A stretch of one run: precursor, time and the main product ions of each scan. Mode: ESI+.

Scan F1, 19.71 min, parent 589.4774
270.2794/0.07
285.2583/0.07
302.2840/0.14
303.2675/0.06
304.2981/0.07
306.2740/0.06
320.2918/0.13
574.5339/0.08
587.4593/0.11
587.5328/0.05
589.4777/1.00

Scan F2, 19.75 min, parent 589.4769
270.2759/0.09
285.2565/0.07
286.2632/0.05
302.2835/0.13
303.2676/0.06
303.2864/0.07
306.2788/0.10
320.2940/0.10
573.5342/0.07
587.4663/0.08
589.4787/1.00

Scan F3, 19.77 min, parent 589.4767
207.2105/0.05
270.2807/0.03
285.2605/0.05
302.2829/0.18
303.2841/0.04
320.2957/0.14
321.2930/0.07
572.5344/0.03
573.5289/0.05
574.5475/0.05
587.4675/0.10
587.5330/0.07
589.4782/1.00

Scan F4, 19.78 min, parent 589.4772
253.1390/0.03
270.2804/0.06
285.2560/0.05
302.2825/0.09
303.2708/0.05
320.2946/0.06
366.3380/0.05
561.5255/0.05
562.5342/0.04
572.5380/0.04
587.4612/0.09
589.4782/1.00

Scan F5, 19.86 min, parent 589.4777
286.2562/0.07
302.2856/0.16
303.2711/0.05
303.2881/0.07
304.2724/0.08
320.2939/0.08
565.4700/0.07
587.4609/0.20
587.5356/0.07
589.4784/1.00

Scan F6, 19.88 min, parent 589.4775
207.2086/0.05
270.2806/0.05
285.2629/0.08
302.2852/0.05
304.2973/0.06
441.7169/0.06
587.4629/0.18
587.5366/0.06
589.4781/1.00

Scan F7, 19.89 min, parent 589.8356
299.2558/0.37
302.2848/0.52
587.4616/1.00
587.5430/0.84

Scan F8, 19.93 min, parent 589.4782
302.2851/0.07
423.2987/0.07
528.3801/0.06
587.4589/0.17
587.5357/0.07
589.4786/1.00

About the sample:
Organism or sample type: Sorangium cellulosum
MS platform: maXis 4G
Preparation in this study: Culture extracts (pools of three biological replicates) and medium blank extracts; LC-MS on maXis 4G qTOF, auto-MS2 versus SPL-MS2 acquisition.
Method: SPL-MS2
Medium: P medium
Extract: culture extract
Strain: So ceGT47
Study: Sorangium cellulosum So ce38 and So ceGT47, various media, auto-MS2 and SPL-MS2
Tags: myxobacteria, Sorangium cellulosum, SPL-MS2
